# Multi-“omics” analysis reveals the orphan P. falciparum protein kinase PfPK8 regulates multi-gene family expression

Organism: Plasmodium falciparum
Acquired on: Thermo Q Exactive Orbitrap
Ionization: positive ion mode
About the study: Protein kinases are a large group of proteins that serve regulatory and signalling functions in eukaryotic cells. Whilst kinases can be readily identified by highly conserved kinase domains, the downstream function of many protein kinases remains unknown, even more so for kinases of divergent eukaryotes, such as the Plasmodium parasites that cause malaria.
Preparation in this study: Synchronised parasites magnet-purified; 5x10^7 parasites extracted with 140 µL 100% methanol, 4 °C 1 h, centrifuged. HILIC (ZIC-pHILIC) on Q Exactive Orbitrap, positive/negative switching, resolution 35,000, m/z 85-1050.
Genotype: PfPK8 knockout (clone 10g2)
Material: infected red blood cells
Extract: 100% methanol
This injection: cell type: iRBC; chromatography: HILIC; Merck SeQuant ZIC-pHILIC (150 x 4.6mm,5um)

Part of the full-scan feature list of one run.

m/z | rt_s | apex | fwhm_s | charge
200.076 | 984 | 1.3e5 | 13 | -
356.756 | 984 | 1.3e5 | 18 | -
116.011 | 984 | 1.3e5 | 9 | -
386.047 | 985 | 5.0e5 | 11 | 1
340.314 | 985 | 2.4e5 | 13 | -
132.066 | 985 | 1.7e5 | 9 | -
399.089 | 985 | 1.5e5 | 15 | -
235.689 | 986 | 1.3e5 | 9 | -
727.123 | 986 | 1.2e5 | 8 | -
261.156 | 987 | 3.5e5 | 13 | -
320.109 | 987 | 1.5e5 | 13 | -
806.316 | 987 | 1.2e5 | 7 | -
303.048 | 988 | 1.7e5 | 18 | -
136.062 | 988 | 1.3e5 | 14 | -
692.274 | 988 | 1.2e5 | 13 | -
321.058 | 988 | 1.2e5 | 13 | -
277.103 | 989 | 1.2e6 | 11 | 1
441.111 | 989 | 3.0e5 | 13 | 1
250.094 | 989 | 2.8e5 | 16 | -
443.135 | 989 | 1.3e5 | 18 | -
766.064 | 990 | 2.1e5 | 13 | -
372.545 | 991 | 1.3e6 | 14 | 2
293.084 | 991 | 2.0e5 | 14 | -
262.152 | 991 | 1.8e5 | 6 | -
302.899 | 991 | 1.3e5 | 12 | -
285.145 | 992 | 3.4e5 | 12 | 1
276.156 | 993 | 1.1e6 | 22 | 1
171.113 | 993 | 4.4e5 | 286 | -
261.037 | 993 | 3.7e5 | 14 | -
288.129 | 993 | 2.7e5 | 12 | -
235.148 | 993 | 2.0e5 | 11 | -
585.244 | 993 | 1.9e5 | 13 | 1
842.059 | 993 | 1.4e5 | 10 | -
229.155 | 993 | 1.4e5 | 19 | -
341.219 | 993 | 1.4e5 | 21 | -
325.161 | 996 | 5.1e5 | 12 | 1
396.139 | 996 | 4.2e5 | 12 | 1
278.064 | 996 | 3.6e5 | 12 | -
225.016 | 996 | 1.7e5 | 11 | -
283.019 | 997 | 4.0e5 | 11 | -
291.130 | 997 | 3.5e5 | 13 | 1
187.000 | 997 | 3.4e5 | 12 | -
208.982 | 997 | 1.2e5 | 12 | -
150.027 | 997 | 1.2e5 | 95 | -
377.166 | 998 | 3.8e5 | 12 | 1
100.112 | 998 | 2.7e5 | 31 | -
339.753 | 998 | 1.2e5 | 25 | -
142.948 | 1000 | 1.6e5 | 24 | -
265.009 | 1001 | 2.1e5 | 11 | -
360.140 | 1001 | 2.0e5 | 12 | -
243.027 | 1002 | 5.4e5 | 13 | -
260.053 | 1002 | 4.9e5 | 12 | -
404.025 | 1002 | 2.0e5 | 14 | -
340.315 | 1003 | 2.0e5 | 13 | -
633.258 | 1003 | 1.3e5 | 10 | -
226.116 | 1003 | 1.2e5 | 13 | -
340.224 | 1004 | 2.2e5 | 5 | -
424.193 | 1004 | 1.8e5 | 11 | -
391.182 | 1004 | 1.7e5 | 18 | -
882.606 | 1004 | 1.2e5 | 65 | -
306.093 | 1005 | 1.5e5 | 14 | -
248.124 | 1005 | 1.4e5 | 15 | -
277.032 | 1006 | 1.8e5 | 13 | -
362.063 | 1007 | 2.1e5 | 10 | -
290.098 | 1007 | 1.6e5 | 12 | -
427.095 | 1008 | 1.1e6 | 12 | 1
449.077 | 1008 | 1.6e5 | 12 | -
600.225 | 1010 | 2.0e5 | 13 | 1
278.107 | 1011 | 1.3e5 | 13 | -
259.093 | 1012 | 1.4e5 | 12 | -
238.038 | 1013 | 1.4e5 | 8 | -
290.146 | 1013 | 1.2e5 | 12 | -
277.103 | 1014 | 1.1e6 | 12 | -
285.070 | 1014 | 4.5e5 | 11 | -
474.183 | 1014 | 1.3e5 | 10 | -
301.044 | 1014 | 1.2e5 | 10 | -
383.116 | 1015 | 8.0e5 | 11 | 1
340.303 | 1015 | 4.3e5 | 8 | 2
219.027 | 1015 | 3.4e5 | 14 | -
100.112 | 1015 | 2.2e5 | 12 | -
205.068 | 1015 | 2.1e5 | 50 | -
340.204 | 1015 | 1.9e5 | 8 | -
453.411 | 1015 | 1.5e5 | 17 | -
349.766 | 1015 | 1.3e5 | 6 | -
528.187 | 1016 | 3.8e5 | 15 | 1
507.176 | 1016 | 1.3e5 | 13 | -
232.141 | 1016 | 1.2e5 | 21 | -
261.037 | 1018 | 1.1e6 | 12 | 1
283.019 | 1018 | 3.0e5 | 13 | -
352.701 | 1021 | 2.6e5 | 14 | -
100.112 | 1023 | 2.5e5 | 5 | -
248.149 | 1023 | 1.4e5 | 47 | -
271.054 | 1024 | 6.6e5 | 11 | 1
287.028 | 1024 | 2.1e5 | 10 | -
245.077 | 1024 | 2.0e5 | 12 | -
395.123 | 1026 | 2.6e5 | 11 | -
713.125 | 1026 | 2.1e5 | 14 | 1
247.140 | 1026 | 2.0e5 | 12 | -
377.167 | 1026 | 1.2e5 | 11 | -
340.315 | 1027 | 1.9e5 | 13 | -
733.107 | 1028 | 3.4e5 | 13 | 1
711.127 | 1029 | 1.3e6 | 13 | 1
635.140 | 1029 | 7.6e5 | 14 | -
168.990 | 1029 | 1.7e5 | 11 | -
651.114 | 1029 | 1.6e5 | 12 | 1
831.076 | 1029 | 1.4e5 | 15 | -
637.139 | 1029 | 1.2e5 | 12 | -
484.115 | 1030 | 1.2e5 | 11 | -
636.142 | 1032 | 2.2e5 | 15 | -
188.128 | 1033 | 1.5e5 | 82 | -
340.225 | 1034 | 2.9e5 | 9 | -
419.315 | 1035 | 1.3e5 | 202 | -
212.112 | 1036 | 7.6e5 | 95 | 1
166.050 | 1036 | 5.0e5 | 371 | -
223.097 | 1036 | 4.0e5 | 390 | -
183.086 | 1036 | 3.9e5 | 233 | -
151.097 | 1036 | 2.6e5 | 379 | -
130.967 | 1036 | 1.7e5 | 10 | -
90.055 | 1036 | 1.5e5 | 229 | -
115.075 | 1036 | 1.5e5 | 93 | -
120.966 | 1036 | 1.4e5 | 10 | -
213.160 | 1036 | 1.4e5 | 245 | -
85.064 | 1036 | 1.2e5 | 360 | -
340.216 | 1037 | 3.9e5 | 5 | 2
892.291 | 1037 | 1.2e5 | 15 | -
340.316 | 1038 | 1.8e5 | 11 | -
217.068 | 1038 | 1.5e5 | 14 | -
453.277 | 1038 | 1.4e5 | 12 | -
287.147 | 1040 | 1.3e5 | 10 | -
239.616 | 1044 | 1.2e5 | 8 | -
142.939 | 1046 | 1.9e5 | 56 | -
133.028 | 1050 | 3.4e5 | 12 | -
252.977 | 1050 | 1.8e5 | 13 | -
310.009 | 1051 | 3.9e5 | 10 | -
340.225 | 1051 | 2.6e5 | 24 | -
137.983 | 1052 | 2.3e5 | 16 | -
307.213 | 1052 | 1.4e5 | 19 | -
248.022 | 1053 | 2.1e5 | 11 | -
340.313 | 1054 | 2.5e5 | 23 | -
167.034 | 1054 | 2.4e5 | 49 | -
116.011 | 1054 | 1.5e5 | 10 | -
279.687 | 1058 | 2.3e5 | 20 | 2
193.034 | 1059 | 1.5e5 | 14 | -
210.061 | 1060 | 1.2e6 | 12 | 1
347.229 | 1060 | 4.5e5 | 15 | 1
230.990 | 1061 | 2.6e5 | 12 | -
215.016 | 1062 | 8.6e5 | 13 | 1
378.058 | 1062 | 2.9e5 | 12 | 1
356.076 | 1063 | 1.0e6 | 11 | 1
340.303 | 1065 | 3.5e5 | 19 | -
462.349 | 1066 | 1.2e5 | 26 | -
348.757 | 1068 | 1.4e5 | 20 | -
606.084 | 1069 | 5.8e5 | 13 | 1
444.031 | 1069 | 1.5e5 | 25 | -
628.065 | 1070 | 1.7e5 | 13 | -
205.118 | 1071 | 5.3e5 | 12 | 1
319.161 | 1071 | 2.7e5 | 13 | 1
340.205 | 1073 | 2.4e5 | 14 | -
476.210 | 1073 | 1.5e5 | 13 | 1
192.138 | 1074 | 1.9e5 | 328 | -
464.081 | 1075 | 6.5e5 | 12 | 1
306.093 | 1075 | 4.0e5 | 9 | 1
120.966 | 1075 | 1.6e5 | 4 | -
242.642 | 1082 | 1.2e6 | 14 | 2
279.158 | 1083 | 5.5e5 | 104 | -
262.140 | 1083 | 4.5e5 | 11 | 1
424.102 | 1084 | 1.1e6 | 12 | 1
340.304 | 1084 | 3.7e5 | 21 | 2
340.225 | 1084 | 2.5e5 | 7 | -
1054.343 | 1084 | 1.5e5 | 14 | 1
453.411 | 1084 | 1.4e5 | 19 | 1
446.085 | 1086 | 1.8e5 | 14 | -
340.192 | 1086 | 1.2e5 | 5 | -
340.204 | 1087 | 1.8e5 | 8 | -
466.113 | 1090 | 1.9e5 | 11 | 1
244.155 | 1091 | 2.4e5 | 389 | -
351.250 | 1091 | 1.2e5 | 12 | -
304.161 | 1092 | 6.6e5 | 12 | 1
337.172 | 1093 | 1.8e5 | 20 | -
276.156 | 1095 | 3.7e5 | 12 | 1
340.202 | 1096 | 1.7e5 | 5 | -
453.292 | 1096 | 1.2e5 | 7 | -
340.020 | 1101 | 2.5e5 | 10 | -
244.174 | 1105 | 1.3e5 | 14 | -
340.316 | 1111 | 1.8e5 | 23 | 2
340.225 | 1112 | 2.2e5 | 9 | -
340.215 | 1115 | 3.9e5 | 9 | 1
453.275 | 1115 | 1.4e5 | 20 | -
120.966 | 1116 | 1.7e5 | 4 | -
302.565 | 1121 | 1.4e5 | 43 | 3
100.112 | 1122 | 6.3e5 | 107 | -
200.201 | 1122 | 2.7e5 | 324 | 1
188.116 | 1124 | 6.2e5 | 11 | 2
235.689 | 1124 | 1.2e5 | 13 | -
307.213 | 1124 | 1.2e5 | 22 | -
340.303 | 1126 | 3.6e5 | 14 | -
453.410 | 1126 | 1.2e5 | 12 | -
375.223 | 1127 | 2.7e5 | 13 | 1
340.205 | 1127 | 1.9e5 | 5 | 2
340.215 | 1130 | 2.9e5 | 7 | -
340.317 | 1130 | 1.3e5 | 3 | -
642.393 | 1132 | 2.4e5 | 26 | -
340.303 | 1134 | 3.2e5 | 7 | 2
340.204 | 1134 | 1.6e5 | 4 | 2
321.701 | 1137 | 8.4e5 | 25 | 2
216.159 | 1137 | 2.5e5 | 342 | -
195.122 | 1137 | 1.6e5 | 210 | -
334.259 | 1137 | 1.3e5 | 18 | -
340.216 | 1138 | 3.6e5 | 16 | 2
276.196 | 1138 | 1.7e5 | 263 | -
453.277 | 1138 | 1.3e5 | 16 | -
340.314 | 1142 | 2.7e5 | 11 | -
307.213 | 1150 | 1.3e5 | 20 | -
347.249 | 1150 | 1.3e5 | 12 | -
302.565 | 1156 | 1.4e5 | 9 | -
340.203 | 1157 | 2.0e5 | 17 | -
340.304 | 1158 | 3.9e5 | 11 | 2
120.966 | 1158 | 1.7e5 | 8 | -
453.412 | 1158 | 1.3e5 | 20 | -
186.136 | 1158 | 1.3e5 | 17 | -
239.128 | 1158 | 1.3e5 | 16 | -
233.042 | 1159 | 1.3e5 | 36 | -
340.215 | 1165 | 4.0e5 | 10 | 2
340.294 | 1165 | 2.1e5 | 10 | -
340.317 | 1165 | 1.4e5 | 5 | 2
453.275 | 1165 | 1.4e5 | 5 | -
234.077 | 1167 | 1.3e5 | 209 | -
205.068 | 1168 | 3.0e5 | 217 | -
130.967 | 1168 | 2.3e5 | 5 | -
133.086 | 1168 | 1.8e5 | 67 | -
322.077 | 1169 | 1.9e5 | 13 | -
206.152 | 1175 | 6.0e5 | 22 | 2
340.225 | 1176 | 2.3e5 | 6 | -
340.303 | 1179 | 3.5e5 | 10 | 2
340.204 | 1179 | 2.3e5 | 4 | -
453.410 | 1179 | 1.3e5 | 16 | -
104.099 | 1184 | 2.0e5 | 7 | -
142.948 | 1186 | 1.7e5 | 199 | -
340.303 | 1187 | 5.4e5 | 3 | -
104.114 | 1187 | 3.3e5 | 13 | -
340.215 | 1191 | 4.5e5 | 24 | 2
104.100 | 1191 | 1.6e5 | 4 | -
453.276 | 1191 | 1.5e5 | 4 | -
293.190 | 1191 | 1.2e5 | 10 | -
340.226 | 1193 | 2.2e5 | 7 | -
340.805 | 1194 | 1.4e5 | 5 | -
122.071 | 1204 | 5.2e5 | 37 | -
144.048 | 1204 | 1.5e5 | 31 | -
186.136 | 1204 | 1.2e5 | 15 | -
340.316 | 1206 | 1.6e5 | 13 | -
266.115 | 1207 | 6.6e5 | 35 | -
267.107 | 1207 | 2.4e5 | 33 | -
340.716 | 1207 | 1.6e5 | 15 | -
105.029 | 1207 | 1.5e5 | 7 | -
453.276 | 1207 | 1.4e5 | 15 | -
130.967 | 1207 | 1.8e5 | 23 | -
340.304 | 1214 | 3.6e5 | 5 | 2
340.203 | 1214 | 2.2e5 | 4 | -
453.411 | 1214 | 1.3e5 | 5 | -
340.225 | 1215 | 2.3e5 | 12 | -
217.068 | 1216 | 3.3e5 | 226 | -
340.216 | 1218 | 4.5e5 | 12 | 2
340.315 | 1218 | 2.2e5 | 8 | -
100.112 | 1227 | 1.6e5 | 10 | -
340.225 | 1230 | 3.3e5 | 9 | -
339.753 | 1230 | 1.2e5 | 5 | -
358.233 | 1232 | 1.3e5 | 65 | 1
340.215 | 1233 | 3.5e5 | 4 | -
389.254 | 1234 | 1.2e5 | 24 | -
340.216 | 1237 | 4.4e5 | 7 | -
340.315 | 1237 | 1.9e5 | 7 | -
340.303 | 1241 | 3.9e5 | 6 | 2
340.204 | 1241 | 2.0e5 | 29 | -
453.411 | 1241 | 1.2e5 | 33 | -
300.202 | 1243 | 3.0e5 | 39 | -
235.173 | 1243 | 2.0e5 | 39 | -
302.566 | 1243 | 1.5e5 | 6 | -
340.716 | 1245 | 1.4e5 | 9 | -
340.216 | 1255 | 3.5e5 | 23 | -
299.711 | 1255 | 3.0e5 | 140 | -
104.107 | 1259 | 2.8e5 | 23 | -
100.112 | 1259 | 1.9e5 | 55 | -
186.137 | 1259 | 1.4e5 | 16 | -
177.623 | 1259 | 1.3e5 | 15 | 2
369.250 | 1261 | 8.6e5 | 15 | 1
185.129 | 1261 | 4.9e5 | 15 | 2
179.630 | 1265 | 2.5e5 | 15 | 2
331.148 | 1266 | 3.6e5 | 29 | 1
104.107 | 1268 | 2.1e5 | 54 | -
353.155 | 1268 | 1.2e5 | 21 | -
175.144 | 1274 | 7.3e5 | 13 | 1
105.030 | 1274 | 1.2e5 | 8 | -
257.933 | 1275 | 1.8e5 | 12 | -
300.706 | 1275 | 1.2e5 | 15 | -
298.187 | 1288 | 1.9e5 | 18 | 1
189.146 | 1290 | 1.2e5 | 12 | -
340.204 | 1291 | 1.2e5 | 9 | -
97.991 | 1297 | 1.5e5 | 182 | -
340.225 | 1300 | 1.5e5 | 9 | -
246.181 | 1314 | 1.3e6 | 11 | 1
146.165 | 1318 | 3.2e5 | 153 | -
116.071 | 1319 | 1.2e6 | 15 | 1
115.087 | 1319 | 3.6e5 | 11 | 1
123.040 | 1319 | 3.4e5 | 200 | 1
155.079 | 1320 | 2.3e5 | 10 | -
104.107 | 1321 | 1.3e5 | 101 | -
252.163 | 1325 | 3.8e5 | 12 | 2
161.128 | 1328 | 2.1e5 | 13 | -
340.217 | 1328 | 1.7e5 | 11 | -
340.304 | 1335 | 1.3e5 | 13 | 2
189.135 | 1340 | 1.8e5 | 14 | -
255.098 | 1350 | 2.1e5 | 26 | -
340.215 | 1350 | 1.3e5 | 18 | -
210.109 | 1355 | 2.7e5 | 22 | 1
209.075 | 1355 | 1.4e5 | 26 | 1
170.098 | 1357 | 1.4e5 | 21 | -
147.123 | 1359 | 4.0e5 | 7 | -
147.099 | 1359 | 3.6e5 | 10 | 1
191.077 | 1359 | 2.8e5 | 23 | -
129.102 | 1360 | 3.0e5 | 14 | -
391.185 | 1360 | 2.6e5 | 13 | -
147.094 | 1360 | 1.3e5 | 13 | -
331.165 | 1361 | 2.0e5 | 14 | -
461.293 | 1362 | 1.7e5 | 10 | 1
413.166 | 1362 | 1.4e5 | 16 | 1
315.201 | 1363 | 5.2e5 | 13 | 1
185.069 | 1363 | 4.6e5 | 19 | 1
315.187 | 1363 | 3.5e5 | 14 | 1
191.102 | 1363 | 2.8e5 | 14 | -
148.110 | 1363 | 2.8e5 | 15 | -
477.271 | 1363 | 1.7e5 | 12 | 1
226.086 | 1363 | 1.4e5 | 23 | -
337.184 | 1363 | 1.3e5 | 12 | -
358.201 | 1363 | 1.2e5 | 17 | -
337.169 | 1365 | 1.2e5 | 17 | -
147.129 | 1367 | 2.3e5 | 17 | -
217.068 | 1382 | 1.8e5 | 37 | -
197.101 | 1421 | 6.8e5 | 19 | 1
349.230 | 1421 | 6.6e5 | 12 | 1
176.116 | 1421 | 4.2e5 | 19 | -
238.115 | 1421 | 2.4e5 | 19 | 1
371.215 | 1421 | 2.2e5 | 12 | 1
219.083 | 1421 | 1.8e5 | 20 | -
213.075 | 1421 | 1.4e5 | 18 | -
219.109 | 1422 | 1.6e5 | 17 | -
100.076 | 1423 | 9.0e5 | 344 | -
175.106 | 1425 | 4.1e5 | 11 | -
175.103 | 1427 | 4.1e5 | 6 | -
175.144 | 1427 | 1.7e5 | 16 | -
175.139 | 1429 | 2.5e5 | 7 | -
141.051 | 1477 | 1.3e5 | 122 | -
239.139 | 1512 | 1.5e5 | 191 | -
186.944 | 1550 | 1.3e5 | 11 | 1
205.068 | 1553 | 2.1e5 | 28 | -
217.068 | 1553 | 2.1e5 | 129 | 1
128.945 | 1563 | 3.5e5 | 7 | -
128.961 | 1567 | 4.0e5 | 5 | -
409.231 | 1567 | 2.3e5 | 22 | -
391.891 | 1567 | 2.1e5 | 15 | -
422.892 | 1568 | 2.9e5 | 21 | -
433.883 | 1569 | 3.7e5 | 19 | -
453.892 | 1569 | 2.0e5 | 7 | -
360.893 | 1570 | 4.0e5 | 8 | -
234.077 | 1570 | 3.7e5 | 30 | -
128.935 | 1570 | 2.1e5 | 9 | -
128.974 | 1570 | 1.3e5 | 4 | -
895.786 | 1571 | 5.3e5 | 13 | -
698.788 | 1571 | 4.6e5 | 9 | -
168.961 | 1571 | 2.9e5 | 9 | -
675.340 | 1571 | 2.9e5 | 16 | -
234.943 | 1571 | 2.7e5 | 9 | -
550.834 | 1571 | 2.6e5 | 11 | -
707.812 | 1571 | 2.5e5 | 13 | -
314.903 | 1571 | 2.3e5 | 16 | -
1189.721 | 1571 | 2.0e5 | 11 | -
748.331 | 1571 | 1.9e5 | 15 | -
234.885 | 1571 | 1.9e5 | 10 | -
349.900 | 1571 | 1.4e5 | 11 | -
553.814 | 1571 | 1.4e5 | 11 | -
560.357 | 1571 | 1.2e5 | 18 | -
287.900 | 1571 | 1.2e5 | 11 | -
420.867 | 1571 | 1.2e5 | 11 | -
979.769 | 1572 | 4.3e5 | 13 | -
571.850 | 1572 | 2.5e5 | 15 | -
957.786 | 1572 | 2.4e5 | 13 | -
843.304 | 1572 | 1.9e5 | 14 | -
791.793 | 1572 | 1.9e5 | 14 | -
591.358 | 1572 | 1.8e5 | 16 | -
1178.731 | 1572 | 1.5e5 | 17 | -
274.898 | 1572 | 1.4e5 | 21 | -
663.847 | 1573 | 1.2e6 | 16 | 1
822.794 | 1573 | 1.1e6 | 14 | 1
811.803 | 1573 | 6.7e5 | 16 | -
528.855 | 1573 | 4.7e5 | 17 | -
990.759 | 1573 | 4.4e5 | 13 | -
717.332 | 1573 | 3.7e5 | 12 | 2
1074.740 | 1573 | 3.1e5 | 13 | -
1220.725 | 1573 | 3.0e5 | 12 | -
928.758 | 1573 | 1.9e5 | 10 | -
770.313 | 1573 | 1.8e5 | 14 | -
